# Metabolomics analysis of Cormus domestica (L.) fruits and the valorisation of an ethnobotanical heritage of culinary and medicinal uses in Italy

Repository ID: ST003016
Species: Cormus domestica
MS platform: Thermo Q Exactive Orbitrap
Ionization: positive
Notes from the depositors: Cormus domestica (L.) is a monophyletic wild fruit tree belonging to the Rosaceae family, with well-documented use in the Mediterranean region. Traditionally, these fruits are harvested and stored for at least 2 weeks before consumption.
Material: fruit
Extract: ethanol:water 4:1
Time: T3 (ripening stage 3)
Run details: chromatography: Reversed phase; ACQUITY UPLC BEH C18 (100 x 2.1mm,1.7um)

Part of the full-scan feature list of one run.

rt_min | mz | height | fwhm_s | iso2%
10.54 | 481.3131 | 1.6e6 | 3 | -
10.56 | 88.9908 | 1.5e6 | 99 | -
10.56 | 441.2819 | 1.4e6 | 4 | -
10.56 | 141.9583 | 1.3e6 | 4 | -
10.56 | 337.3072 | 1.3e6 | 2 | -
10.57 | 353.3410 | 2.0e6 | 2 | -
10.58 | 522.3550 | 7.6e6 | 2 | 6
10.58 | 544.3368 | 5.7e6 | 2 | -
10.58 | 280.6546 | 2.7e6 | 2 | -
10.58 | 372.3102 | 1.2e6 | 2 | -
10.59 | 351.2502 | 2.3e6 | 3 | -
10.59 | 393.2397 | 1.0e6 | 2 | -
10.60 | 480.3080 | 9.7e5 | 2 | -
10.61 | 135.0321 | 4.7e6 | 116 | -
10.61 | 177.0068 | 3.0e6 | 97 | -
10.61 | 121.0170 | 2.2e6 | 97 | -
10.61 | 153.0047 | 1.9e6 | 97 | -
10.62 | 339.2503 | 1.1e6 | 3 | -
10.62 | 328.2607 | 8.4e6 | 4 | -
10.62 | 311.2553 | 5.9e6 | 2 | -
10.62 | 306.2788 | 3.0e6 | 4 | -
10.62 | 140.0680 | 1.2e6 | 13 | -
10.63 | 479.3490 | 4.3e6 | 4 | -
10.63 | 191.1791 | 2.7e6 | 4 | -
10.63 | 417.2969 | 1.6e6 | 2 | -
10.63 | 681.4541 | 1.9e6 | 3 | -
10.63 | 282.2213 | 1.7e6 | 3 | -
10.63 | 501.3308 | 1.6e6 | 3 | -
10.63 | 400.3111 | 1.5e6 | 3 | -
10.63 | 368.4247 | 1.4e6 | 2 | -
10.63 | 725.4803 | 1.3e6 | 2 | -
10.63 | 676.4991 | 9.2e5 | 2 | -
10.64 | 505.3494 | 3.8e6 | 2 | -
10.64 | 461.3232 | 3.6e6 | 2 | -
10.64 | 593.4017 | 3.4e6 | 3 | -
10.64 | 637.4279 | 2.5e6 | 2 | -
10.64 | 632.4727 | 1.6e6 | 2 | -
10.64 | 588.4464 | 1.6e6 | 2 | -
10.64 | 544.4203 | 1.3e6 | 2 | -
10.64 | 467.2974 | 1.0e6 | 4 | -
10.64 | 549.3756 | 3.9e6 | 2 | -
10.64 | 346.2325 | 1.9e6 | 2 | -
10.64 | 372.2416 | 1.7e6 | 2 | -
10.64 | 184.9731 | 1.4e6 | 14 | -
10.64 | 244.9008 | 1.1e6 | 14 | -
10.64 | 500.3941 | 1.0e6 | 2 | -
10.64 | 253.1407 | 8.6e5 | 42 | -
10.65 | 340.2156 | 7.7e6 | 2 | -
10.65 | 511.5192 | 6.2e6 | 2 | 8
10.65 | 405.3334 | 4.2e6 | 3 | -
10.65 | 294.2192 | 3.5e6 | 3 | 11
10.65 | 301.3211 | 3.0e6 | 2 | -
10.65 | 149.0230 | 1.7e6 | 20 | -
10.65 | 396.2082 | 1.5e6 | 2 | -
10.65 | 287.3054 | 1.2e6 | 1 | -
10.65 | 449.3596 | 2.4e6 | 5 | -
10.66 | 295.2629 | 1.0e6 | 3 | -
10.66 | 401.2658 | 2.6e6 | 2 | -
10.66 | 457.3668 | 1.3e6 | 4 | -
10.66 | 379.2834 | 1.1e6 | 2 | -
10.66 | 316.2608 | 1.0e6 | 3 | -
10.67 | 101.0082 | 2.9e6 | 146 | -
10.67 | 141.9583 | 1.2e6 | 5 | -
10.68 | 325.2710 | 5.1e6 | 3 | -
10.68 | 445.3646 | 2.7e6 | 2 | -
10.68 | 481.2470 | 9.2e5 | 2 | -
10.68 | 220.9342 | 2.9e6 | 15 | -
10.68 | 589.4273 | 2.7e6 | 5 | -
10.68 | 540.4461 | 2.0e6 | 3 | -
10.68 | 633.4536 | 1.7e6 | 5 | -
10.68 | 628.4987 | 9.9e5 | 3 | -
10.69 | 501.3754 | 5.6e6 | 6 | -
10.69 | 545.4011 | 3.8e6 | 6 | -
10.69 | 313.2733 | 2.0e6 | 4 | -
10.69 | 415.2361 | 1.1e6 | 2 | -
10.69 | 331.2841 | 9.3e5 | 2 | -
10.70 | 104.1068 | 1.1e6 | 3 | -
10.70 | 348.2867 | 9.9e5 | 2 | -
10.70 | 151.0962 | 9.0e5 | 4 | -
10.70 | 290.2449 | 5.2e6 | 2 | -
10.70 | 452.3937 | 2.1e6 | 3 | -
10.70 | 496.4201 | 1.9e6 | 5 | -
10.70 | 408.3680 | 1.7e6 | 3 | -
10.70 | 364.3419 | 1.1e6 | 3 | -
10.71 | 268.2633 | 6.3e6 | 2 | -
10.71 | 341.3527 | 4.0e6 | 3 | -
10.71 | 382.2792 | 3.9e6 | 3 | -
10.71 | 546.4045 | 1.2e6 | 6 | -
10.72 | 441.8879 | 6.7e6 | 2 | -
10.72 | 313.3204 | 5.2e6 | 3 | -
10.72 | 440.2355 | 4.4e6 | 2 | -
10.72 | 434.2184 | 3.8e6 | 3 | -
10.72 | 350.2531 | 3.7e6 | 3 | -
10.72 | 305.2790 | 2.5e6 | 2 | -
10.72 | 631.5250 | 2.3e6 | 2 | -
10.72 | 325.3215 | 2.2e6 | 3 | -
10.72 | 502.2059 | 2.1e6 | 3 | -
10.72 | 212.2006 | 1.6e6 | 2 | -
10.72 | 675.4652 | 1.4e6 | 2 | -
10.72 | 240.2319 | 1.2e6 | 2 | -
